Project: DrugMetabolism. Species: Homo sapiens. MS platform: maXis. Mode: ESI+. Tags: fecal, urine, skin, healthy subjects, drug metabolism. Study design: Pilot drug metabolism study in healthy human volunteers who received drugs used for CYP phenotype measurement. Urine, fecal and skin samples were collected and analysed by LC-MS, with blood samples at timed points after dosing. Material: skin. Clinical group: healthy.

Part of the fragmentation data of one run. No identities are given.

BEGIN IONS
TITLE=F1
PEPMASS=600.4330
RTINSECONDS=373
81.0256 66
97.0937 9
101.0916 11
115.1063 42
117.0876 27
118.0887 9
173.1514 100
175.1328 41
177.1146 9
185.1342 13
188.9948 10
214.1542 61
231.1944 17
232.2031 10
233.1795 10
243.1811 27
301.2151 9
323.2553 10
346.2864 9
356.3524 11
365.1324 14
371.2489 11
387.2702 9
389.2667 9
429.2865 18
485.3436 9
562.5597 10
597.4639 21
END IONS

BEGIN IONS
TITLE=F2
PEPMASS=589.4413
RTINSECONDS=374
99.0773 18
101.0990 12
115.1088 51
117.0871 100
118.0900 18
173.1528 41
174.1555 35
175.1322 89
194.1110 10
231.1932 12
233.1770 19
283.2623 9
284.2627 16
291.2158 17
292.2198 10
293.2009 9
300.1528 11
327.3311 10
387.7280 9
401.2373 12
411.3653 11
412.3508 9
446.2724 11
558.0133 9
586.0546 25
586.4304 15
586.4739 11
589.4465 12
END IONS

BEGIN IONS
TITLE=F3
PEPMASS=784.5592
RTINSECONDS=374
87.0395 20
99.0774 37
101.0898 28
108.0809 54
115.0701 36
117.0895 60
137.1016 28
166.1265 41
175.1315 100
176.1366 22
186.1219 36
195.1485 35
215.1396 24
233.1742 80
365.1332 21
389.2527 42
409.2698 23
447.3000 24
554.3697 22
563.3787 24
583.3934 19
679.4559 23
737.5068 22
781.6159 52
781.8963 23
782.2212 67
782.5610 61
782.8179 20
END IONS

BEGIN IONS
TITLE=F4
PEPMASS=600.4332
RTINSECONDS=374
81.0261 42
101.0926 10
115.1084 100
116.1097 9
117.0885 36
173.1520 61
174.1547 8
175.1334 18
185.1332 86
214.1539 89
231.1947 35
232.1947 12
233.1787 11
243.1739 49
272.1962 18
272.7015 7
289.2353 8
291.2152 9
301.2138 17
330.2400 7
369.2645 13
371.2478 7
429.2864 9
430.2948 9
445.3167 6
485.3570 9
503.3590 9
597.4722 12
END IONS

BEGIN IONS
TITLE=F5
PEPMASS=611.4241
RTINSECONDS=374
81.0298 1
115.1119 1
173.1514 2
185.1385 1
214.1558 2
221.1274 1
231.2077 1
243.1732 1
284.0290 1
301.7276 1
387.2679 1
423.3637 8
424.3629 3
424.4046 1
425.4040 1
515.3663 1
562.4160 1
592.4395 1
600.4529 1
606.5803 1
607.5276 1
608.4559 1
608.5306 7
608.9588 1
609.2983 1
609.4537 2
609.5387 3
611.4240 100
END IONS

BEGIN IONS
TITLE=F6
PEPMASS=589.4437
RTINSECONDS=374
77.0561 4
96.0528 4
99.0759 6
101.0919 11
108.0865 4
115.0718 4
115.1062 26
117.0866 100
146.1095 5
159.1376 7
173.1133 3
173.1530 27
174.1337 3
175.1300 35
176.1332 5
231.1942 8
232.1951 4
233.1747 29
291.2167 8
292.2237 5
310.3150 4
329.1820 3
349.2524 8
357.6988 4
367.2563 5
407.3014 4
586.0507 10
586.4397 4
END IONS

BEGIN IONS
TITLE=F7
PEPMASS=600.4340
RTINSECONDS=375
81.0261 71
99.0753 6
101.0920 14
115.0733 8
115.1075 79
116.1138 7
117.0873 43
173.1515 100
174.1569 10
175.1316 18
185.1319 79
214.1540 90
215.1523 6
231.1953 43
233.1731 16
243.1732 38
251.1845 9
272.1980 13
272.6997 13
289.2394 13
301.2205 12
371.2419 11
387.2744 8
429.2785 7
445.3135 6
485.3387 9
487.3260 10
543.3953 8
END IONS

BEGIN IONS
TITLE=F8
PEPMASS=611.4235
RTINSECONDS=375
81.0207 1
115.1101 1
117.0892 1
173.1524 2
185.1342 1
214.1551 2
233.1709 1
243.1740 1
272.1934 1
272.6956 1
301.2169 1
425.3808 1
485.3395 1
600.9478 1
604.2929 1
608.5300 4
608.9376 2
609.4433 2
609.4982 1
611.4255 100
END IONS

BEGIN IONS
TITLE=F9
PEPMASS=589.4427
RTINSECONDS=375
99.0776 7
101.0908 5
115.0721 5
115.1083 52
116.1098 4
117.0874 100
118.0907 6
145.1223 9
157.1166 6
159.1363 5
173.1144 5
173.1503 52
174.1446 5
174.1590 6
175.1306 59
176.1344 8
185.1057 4
193.7721 3
232.1927 3
233.1735 35
291.2184 15
349.2583 5
367.2781 4
430.3924 3
465.3497 5
558.0105 3
587.4208 5
587.5493 3
END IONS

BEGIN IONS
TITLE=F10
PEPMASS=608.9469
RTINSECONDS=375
115.1085 57
117.0861 40
137.0542 20
166.0912 23
173.1532 100
175.1347 26
214.1565 59
231.1983 28
243.1773 84
244.1736 30
267.1534 22
272.1987 95
301.2193 22
365.1521 19
423.3778 31
425.3836 31
605.4795 63
606.4270 21
606.4637 26
607.4432 32
608.9434 64
END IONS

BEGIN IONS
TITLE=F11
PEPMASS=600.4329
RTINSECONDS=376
81.0262 59
99.0765 8
101.0917 10
115.0739 5
115.1077 100
116.1117 10
117.0867 54
173.1511 100
174.1557 15
175.1314 13
185.1328 77
214.1546 92
231.1951 42
233.1738 22
243.1759 34
272.1973 27
289.2366 15
301.2199 13
313.2010 6
347.2760 10
369.2590 6
371.2374 12
372.2489 6
429.2830 12
430.2834 6
485.3403 7
487.3202 11
543.3826 7
END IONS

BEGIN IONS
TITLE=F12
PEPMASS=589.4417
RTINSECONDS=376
77.0536 2
99.0772 6
101.0934 10
108.0827 6
115.0723 8
115.1072 62
117.0871 100
118.0903 10
137.1037 5
145.1172 3
159.1364 3
173.1120 3
173.1514 48
174.1396 2
174.1588 9
175.0693 2
175.1300 51
176.1338 7
203.1632 3
231.1979 4
233.1746 40
234.1721 2
291.2149 8
292.2126 3
349.2610 12
407.2987 3
586.0509 8
589.4438 3
END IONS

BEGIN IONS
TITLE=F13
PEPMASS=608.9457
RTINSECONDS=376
81.0264 30
115.1104 75
117.0868 38
173.1515 59
174.1562 36
185.1416 25
214.1513 65
215.1497 23
231.1926 29
233.1720 29
243.1767 53
244.1768 29
272.2036 39
272.7022 40
301.2135 34
330.7617 23
381.2238 23
485.3454 36
565.1869 22
600.4294 81
606.4669 32
607.4225 24
608.9469 100
END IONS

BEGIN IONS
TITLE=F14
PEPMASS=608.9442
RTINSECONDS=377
115.1079 64
117.0882 55
147.0409 17
173.1490 62
175.1304 21
185.1286 26
214.1545 59
231.1952 46
233.1722 20
243.1722 36
269.0967 17
271.1733 20
272.1937 57
291.1989 17
365.1305 20
423.3616 20
445.3123 19
527.7181 18
600.9144 22
603.4894 18
605.4410 21
605.4852 29
606.6863 18
607.3613 20
608.9475 100
END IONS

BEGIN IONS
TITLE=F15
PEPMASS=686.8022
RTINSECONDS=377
99.0765 5
117.0866 13
186.1225 5
193.7820 5
213.7881 4
215.1399 9
233.1707 7
264.1840 4
273.1904 4
282.2729 7
309.1806 4
342.9118 4
367.2097 4
409.2669 7
415.2437 6
446.2770 4
467.3193 5
496.3347 5
525.8586 4
621.4210 6
649.6381 4
661.9679 5
666.6340 11
667.6479 5
683.5463 7
684.4706 8
684.6468 5
686.8049 100
END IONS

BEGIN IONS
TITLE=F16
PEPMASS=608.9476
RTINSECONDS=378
81.0242 22
115.1085 63
117.0848 23
173.1564 47
175.1044 12
175.1274 14
185.1349 58
214.1553 70
231.2016 16
233.1722 16
243.1767 47
272.1971 30
301.2139 14
337.1012 13
347.2702 13
423.3658 32
425.3773 13
524.8104 14
605.7488 12
607.2532 13
607.4372 12
608.9496 100
END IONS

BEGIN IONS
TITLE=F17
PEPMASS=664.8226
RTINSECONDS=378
87.0374 29
101.0915 13
108.0826 87
115.0755 34
117.0873 100
133.0820 23
137.1015 40
157.1224 17
159.1356 25
166.1299 27
175.1307 71
176.1349 30
215.1636 17
224.1645 17
233.1770 57
234.1760 20
291.2179 38
365.1328 22
367.2746 15
425.3404 17
439.1992 17
495.2715 46
496.2740 14
541.4067 14
551.3282 67
552.3398 19
607.3927 54
608.3918 21
END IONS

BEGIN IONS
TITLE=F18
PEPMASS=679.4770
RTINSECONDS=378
99.0763 3
115.0709 5
117.0866 4
157.1163 4
175.1328 4
233.1726 5
244.1632 4
247.8330 6
248.1622 3
267.8432 3
302.2119 4
337.1043 40
338.1083 7
351.7231 3
365.1364 100
366.1396 24
380.2530 3
389.2624 3
409.2668 8
438.2799 6
438.7885 3
447.2982 5
466.3124 3
467.3092 8
525.8594 3
676.7969 3
677.4324 3
677.5728 4
END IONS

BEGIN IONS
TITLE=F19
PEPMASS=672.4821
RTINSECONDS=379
99.0749 35
101.0921 53
108.0813 100
115.0724 23
117.0862 88
137.1036 78
157.1069 19
157.1209 30
166.1259 87
175.1302 94
177.1230 22
195.1447 24
195.8021 22
204.1505 27
215.1450 39
233.1762 67
234.8369 29
244.1584 20
253.8419 23
302.2063 26
351.2411 29
389.2671 29
411.3625 20
447.2953 50
505.3307 26
506.3391 24
563.3806 21
657.4880 23
END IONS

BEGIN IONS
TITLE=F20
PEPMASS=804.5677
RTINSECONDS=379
81.0251 22
101.0910 42
115.0706 26
117.0889 34
157.1007 27
157.1194 24
175.1311 57
185.1110 28
186.1228 100
215.1457 36
233.1756 47
243.1581 41
244.1667 80
273.1871 82
291.2138 32
302.2077 53
331.2271 50
331.7357 21
389.2624 39
447.3037 35
505.3432 30
621.4145 38
679.4569 34
737.5007 30
801.5751 22
802.2156 27
802.5415 47
802.8830 65
END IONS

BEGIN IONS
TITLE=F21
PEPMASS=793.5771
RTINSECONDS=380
81.0636 14
87.0361 17
99.0769 46
101.0917 37
108.0846 29
115.0729 50
117.0880 68
118.0919 15
137.1044 40
157.1006 15
157.1192 30
166.1259 45
175.1308 100
176.1287 13
195.1465 22
204.1511 21
233.1760 68
262.1939 30
273.1799 22
291.2158 34
292.2118 13
349.2569 38
363.2550 16
408.2511 15
438.2956 14
563.3713 14
737.5029 18
791.5608 25
END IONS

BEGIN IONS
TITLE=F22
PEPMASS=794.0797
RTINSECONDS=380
87.0391 39
99.0762 14
101.0919 18
102.0958 11
108.0825 25
115.0717 42
117.0881 68
137.1040 43
145.1235 11
157.1211 22
166.1266 40
173.1150 13
175.1306 100
176.1346 10
195.1440 23
204.1537 55
224.1665 10
233.1756 58
262.1959 26
291.2141 28
305.8687 11
309.2245 14
320.2413 15
349.2592 23
367.2675 20
425.3127 21
483.3566 14
599.4325 13
END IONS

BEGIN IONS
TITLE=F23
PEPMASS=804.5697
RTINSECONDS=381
99.0771 34
115.0719 30
117.0883 31
157.1003 33
175.1293 34
185.1128 26
186.1232 72
215.1427 100
233.1721 24
244.1634 48
273.1874 44
301.1997 19
302.2089 48
302.7120 20
360.7513 23
389.2541 35
447.2940 27
505.3377 54
563.3723 34
621.4221 27
679.4584 32
680.4614 28
737.5019 37
800.5360 34
801.0280 27
801.5225 24
802.5729 21
802.8818 47
END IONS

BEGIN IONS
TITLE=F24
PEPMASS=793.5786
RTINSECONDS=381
87.0390 20
99.0760 29
101.0907 24
108.0824 60
115.0720 26
117.0872 56
133.0849 9
137.1033 50
157.1185 32
159.1364 14
166.1280 25
175.1314 94
195.1476 16
204.1522 50
215.1588 9
224.1704 14
233.1748 100
262.1953 38
291.2195 31
292.2188 12
309.2256 9
320.2412 11
320.7456 9
349.2604 16
367.2681 19
407.2977 10
425.3105 15
483.3553 11
END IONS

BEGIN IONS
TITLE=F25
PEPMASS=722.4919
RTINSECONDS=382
99.0764 2
117.0859 3
175.1303 3
233.1730 2
327.0772 2
383.1377 7
439.2032 9
495.2671 23
496.2719 9
497.2666 3
551.3278 21
552.3339 9
607.3927 45
608.3937 20
609.3891 2
663.4541 100
664.4573 60
665.4589 8
685.4387 12
686.4377 8
END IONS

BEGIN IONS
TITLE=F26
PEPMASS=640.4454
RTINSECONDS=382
119.0824 3
123.0415 2
141.0871 2
185.1408 3
214.1521 3
225.1570 3
243.1744 2
287.0938 2
289.2515 3
325.1954 6
327.2274 3
330.2370 3
337.1108 6
369.1100 2
397.3373 3
447.0377 2
511.3242 2
558.5465 2
606.8919 2
624.5621 2
637.1929 5
637.4504 4
637.5358 8
637.6476 2
637.9128 2
638.4592 5
638.5492 8
640.4440 100
END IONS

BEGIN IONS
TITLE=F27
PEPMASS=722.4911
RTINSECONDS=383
383.1423 5
439.2026 13
440.2105 2
495.2661 21
496.2692 8
551.3283 33
552.3330 11
607.3904 38
608.3953 17
609.3998 6
663.4532 100
664.4578 47
665.4610 11
685.4359 19
686.4422 5
END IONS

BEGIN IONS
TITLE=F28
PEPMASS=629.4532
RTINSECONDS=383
81.0242 22
101.0916 11
115.0775 8
115.1086 73
117.0871 30
173.1531 88
174.1550 9
175.1314 26
185.1343 45
214.1541 100
215.1667 8
231.1911 35
233.1764 17
233.1942 14
234.1788 10
243.1743 25
249.2068 17
272.1987 22
289.2361 11
301.7190 12
347.2824 9
371.2415 9
411.3594 13
412.3604 12
430.2922 9
503.3615 8
601.4338 12
627.0583 15
END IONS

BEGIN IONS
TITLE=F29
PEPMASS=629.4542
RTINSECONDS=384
81.0247 54
101.0937 6
115.0718 6
115.1079 67
117.0856 42
118.0914 7
173.1514 100
174.1552 10
175.1279 13
185.1329 49
214.1527 68
231.1946 38
232.1939 8
233.1765 17
243.1788 30
272.1975 18
272.7027 8
289.2308 9
301.2164 14
311.2213 9
427.3031 7
429.2820 15
430.2961 8
445.3124 7
487.3208 10
601.4374 12
603.4107 6
627.4755 10
END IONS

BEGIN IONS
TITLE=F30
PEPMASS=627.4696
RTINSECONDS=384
81.0266 28
115.0712 9
115.1087 61
117.0876 49
159.1331 8
173.1522 81
174.1600 16
175.1280 13
185.1314 31
214.1539 100
215.1578 9
231.1936 34
233.1745 25
243.1752 40
272.1994 25
272.6951 16
301.2177 18
311.2189 8
369.2585 10
371.2359 14
387.2788 7
485.3475 10
487.3235 8
543.3713 13
619.4203 9
624.0335 96
625.0426 23
627.4730 8
END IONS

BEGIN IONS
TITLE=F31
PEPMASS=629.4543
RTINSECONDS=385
81.0257 52
99.0750 8
101.0919 12
115.0722 7
115.1078 69
117.0869 33
157.1194 8
173.1516 94
174.1562 8
175.1314 17
185.1339 50
214.1539 100
231.1936 31
233.1730 19
243.1753 56
272.1974 16
272.6954 8
289.2369 14
291.2180 8
301.2219 11
330.2407 9
347.2807 9
369.2614 9
371.2382 8
429.2865 11
487.3172 11
543.3913 8
601.4293 7
END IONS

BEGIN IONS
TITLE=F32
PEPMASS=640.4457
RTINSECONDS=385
115.1078 2
117.0880 1
159.1376 1
173.1527 2
185.1352 2
214.1560 1
217.1026 1
231.1967 1
272.1945 1
311.2965 1
325.2006 1
337.1035 1
359.2643 1
411.3625 1
487.3211 1
543.3815 1
597.3870 1
637.5334 2
637.6890 1
637.9277 1
637.9713 2
638.4758 2
638.5447 1
638.6868 1
638.7615 1
640.4459 100
END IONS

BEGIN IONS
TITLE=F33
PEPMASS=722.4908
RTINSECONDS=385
117.0873 4
383.1454 4
439.2059 9
440.2055 3
495.2667 26
496.2673 6
551.3298 26
552.3334 11
553.3303 3
607.3920 44
608.3975 20
640.4474 2
663.4526 100
664.4554 46
665.4588 9
685.4339 18
686.4373 5
END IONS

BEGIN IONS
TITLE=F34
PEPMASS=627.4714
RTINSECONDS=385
81.0253 35
101.0939 16
115.0677 9
115.1079 100
116.1107 11
117.0879 25
173.1185 9
173.1513 99
174.1539 11
175.1297 17
185.1312 40
214.1543 56
231.1964 18
233.1771 23
243.1752 34
272.1988 17
301.2184 19
311.2188 10
330.2367 9
371.2395 18
387.2719 12
429.2819 19
445.3149 9
487.3185 8
561.3978 9
601.4301 9
624.0347 68
625.0381 9
END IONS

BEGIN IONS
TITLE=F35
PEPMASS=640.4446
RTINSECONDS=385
81.0235 1
115.1071 2
173.1508 1
185.1326 1
214.1533 1
243.1746 1
272.1975 1
301.7203 1
337.1048 1
637.4739 1
637.5402 1
637.9675 3
638.4706 2
640.4446 100
END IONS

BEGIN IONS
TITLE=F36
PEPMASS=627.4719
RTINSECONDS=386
81.0258 38
101.0924 6
115.1083 64
117.0878 21
173.1519 88
174.1547 6
175.1295 12
185.1331 55
214.1550 100
231.1952 35
233.1761 17
243.1755 35
249.2026 6
272.1964 17
289.2398 10
301.2165 8
330.2387 7
369.2655 7
371.2377 16
429.2796 14
445.3120 8
485.3547 6
487.3258 7
488.3138 6
543.3816 8
601.4353 7
624.0372 61
625.0318 7
END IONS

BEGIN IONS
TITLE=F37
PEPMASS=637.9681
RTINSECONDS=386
81.0257 27
115.1076 100
173.1521 64
185.1322 20
214.1552 59
215.1701 18
217.1024 16
232.2016 15
243.1754 48
301.2184 14
325.1951 16
330.2373 17
337.1060 29
359.2566 16
372.2413 16
574.1364 18
611.2086 15
629.9562 18
634.5563 28
634.7009 20
635.4208 28
635.4644 54
636.4633 52
637.9689 59
END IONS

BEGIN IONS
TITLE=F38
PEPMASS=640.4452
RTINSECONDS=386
81.0256 1
115.1069 1
173.1496 1
214.1542 2
243.1755 1
272.1986 2
337.1038 1
629.4540 1
637.5347 1
637.9657 3
638.4672 3
638.5495 1
640.4438 100
END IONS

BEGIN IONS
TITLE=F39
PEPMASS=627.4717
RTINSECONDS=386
81.0264 60
115.1070 73
117.0867 29
173.1515 100
174.1494 7
175.1317 12
185.1321 69
214.1555 77
215.1599 5
231.1955 27
232.1999 9
233.1732 18
243.1738 37
272.1978 24
289.2360 16
301.2189 7
311.2137 6
330.2416 7
347.2784 8
369.2632 7
371.2407 11
427.3074 7
429.2843 27
430.2823 8
445.3098 7
487.3224 10
624.0340 44
627.4690 6
END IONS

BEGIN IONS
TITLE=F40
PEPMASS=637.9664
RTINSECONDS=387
115.1072 63
117.0883 32
173.1519 78
185.1317 53
214.1566 28
231.1922 23
243.1770 60
249.2080 40
272.1938 25
301.2154 41
301.7178 25
325.1977 31
330.2290 23
337.1084 23
617.4624 26
634.5665 15
635.5061 19
635.5441 18
636.4557 22
637.9719 100
END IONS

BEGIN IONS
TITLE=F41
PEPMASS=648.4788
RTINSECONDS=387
117.0871 11
173.1506 8
175.1330 7
231.1929 3
233.1757 7
283.2577 2
337.1049 100
338.1067 11
407.3026 3
633.4469 2
645.4601 3
646.4125 3
END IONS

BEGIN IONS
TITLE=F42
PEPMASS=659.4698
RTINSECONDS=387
101.0873 6
115.1102 6
117.0860 17
133.0812 4
159.1343 6
173.1513 18
174.1549 6
175.1318 8
185.1318 4
214.1486 8
222.1451 4
231.1919 11
251.0504 4
267.1737 4
271.1778 4
301.2128 6
383.1401 14
439.2034 27
440.2007 5
495.2672 62
495.3166 7
496.2823 14
551.3298 88
552.3329 13
607.3950 100
608.3950 23
629.4515 5
657.4733 7
END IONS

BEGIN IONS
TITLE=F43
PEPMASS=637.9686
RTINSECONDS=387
115.1058 43
117.0894 32
173.1496 19
185.1324 32
214.1528 76
231.1984 12
243.1738 31
269.7162 10
272.1960 15
272.7000 20
289.2395 14
301.2162 9
330.2406 12
337.1082 14
584.7019 9
629.4531 17
634.5486 21
635.4810 22
635.5642 13
637.9655 100
END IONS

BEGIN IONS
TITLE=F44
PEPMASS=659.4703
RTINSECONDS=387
115.1082 20
117.0868 8
173.1551 21
175.1360 6
185.1315 13
214.1528 23
231.1926 7
237.1121 6
243.1713 14
301.7156 9
309.1967 6
327.0752 12
337.1021 6
347.1383 5
383.1407 11
388.2798 8
430.2931 5
439.1967 16
495.2646 92
496.2729 17
551.3279 87
552.3334 21
607.3907 100
608.4005 30
618.9005 5
657.3338 7
657.4753 6
657.5439 7
END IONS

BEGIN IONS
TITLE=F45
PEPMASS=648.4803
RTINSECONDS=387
115.0727 3
115.1061 8
117.0878 13
173.1535 2
175.1327 6
233.1774 3
262.1969 3
335.2227 2
337.1046 100
338.1078 13
646.4277 4
END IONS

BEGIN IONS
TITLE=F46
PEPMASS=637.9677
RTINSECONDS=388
81.0247 48
101.0913 15
115.1083 57
116.1166 18
118.0883 15
173.1527 100
175.1328 17
185.1320 62
194.0919 15
214.1527 41
231.1834 32
233.1782 18
243.1752 56
325.1981 26
326.2108 17
337.1059 45
369.2634 17
417.3089 15
423.3711 18
587.5364 17
601.4212 17
629.4574 29
629.9567 27
630.4655 24
634.5507 46
635.4753 21
635.5275 25
637.9620 78
END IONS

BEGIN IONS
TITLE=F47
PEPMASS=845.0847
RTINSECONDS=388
99.0734 5
108.0784 6
117.0826 7
157.1235 13
186.1308 4
216.1279 4
217.1107 4
233.1821 5
251.0843 5
273.1885 5
302.2109 5
310.2277 4
310.8901 5
314.2061 5
359.2348 4
456.8331 5
496.8126 4
505.3297 7
808.1153 4
841.5928 9
841.9180 19
842.0969 10
842.2418 20
842.4509 4
842.5433 8
842.6039 12
843.0806 6
845.0806 100
END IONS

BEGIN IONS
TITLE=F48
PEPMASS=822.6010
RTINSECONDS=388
87.0415 27
99.0754 34
101.0919 29
108.0806 35
115.0717 27
117.0878 100
118.0918 18
137.1021 50
157.1193 41
159.1490 13
166.1229 45
175.1296 99
191.0900 15
224.1685 21
231.1628 14
233.1722 78
234.1769 26
262.1948 35
291.2097 43
291.7169 17
349.2567 15
367.2677 17
368.2210 12
395.2664 13
425.3071 20
523.3760 15
658.4800 20
820.0662 13
END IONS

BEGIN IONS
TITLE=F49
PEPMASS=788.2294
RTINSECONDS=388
87.0394 8
99.0766 11
101.0933 8
108.0830 19
115.0717 13
117.0875 42
124.0805 10
137.0792 9
137.1029 13
157.1131 9
166.1267 25
175.1306 36
186.1222 9
195.1457 8
204.1593 14
291.2130 19
302.2159 17
331.7285 9
375.9340 8
389.2426 9
621.4185 12
679.4391 12
783.8753 22
784.2060 100
784.3997 8
784.5407 67
784.8760 29
785.2173 10
END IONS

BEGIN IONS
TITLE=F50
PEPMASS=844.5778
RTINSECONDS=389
81.0276 2
157.1191 2
166.1247 5
185.1188 3
186.1249 3
233.1680 3
244.1667 2
273.1930 3
302.2563 2
360.7506 3
365.1303 2
389.2639 3
447.2826 2
476.8323 2
496.3340 2
622.4315 2
659.4243 2
784.1796 2
840.9357 2
841.1171 2
841.5794 11
841.6655 3
841.9127 5
842.1244 4
842.2382 6
842.6030 13
842.9158 2
844.5819 100
END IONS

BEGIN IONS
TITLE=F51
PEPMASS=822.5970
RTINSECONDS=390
87.0391 26
99.0760 25
101.0914 22
108.0821 22
115.0712 29
115.1085 12
117.0878 50
137.1035 29
157.1190 17
166.1292 19
173.1147 15
175.1312 100
195.1462 23
204.1534 32
215.1645 12
224.1677 16
233.1724 65
234.1790 15
262.1956 41
291.2170 39
292.2218 10
309.2249 14
320.2380 19
329.2465 8
407.3000 8
425.3087 14
465.3441 16
483.3543 14
END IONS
